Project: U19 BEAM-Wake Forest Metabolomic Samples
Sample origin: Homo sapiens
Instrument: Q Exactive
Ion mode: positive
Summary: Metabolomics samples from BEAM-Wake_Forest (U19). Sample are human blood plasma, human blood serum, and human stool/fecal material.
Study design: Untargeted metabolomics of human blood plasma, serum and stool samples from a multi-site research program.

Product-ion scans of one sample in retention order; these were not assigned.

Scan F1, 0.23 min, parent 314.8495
mass: [80.948, 82.945, 140.069, 141.072]
relInt: [50, 17, 100, 8]
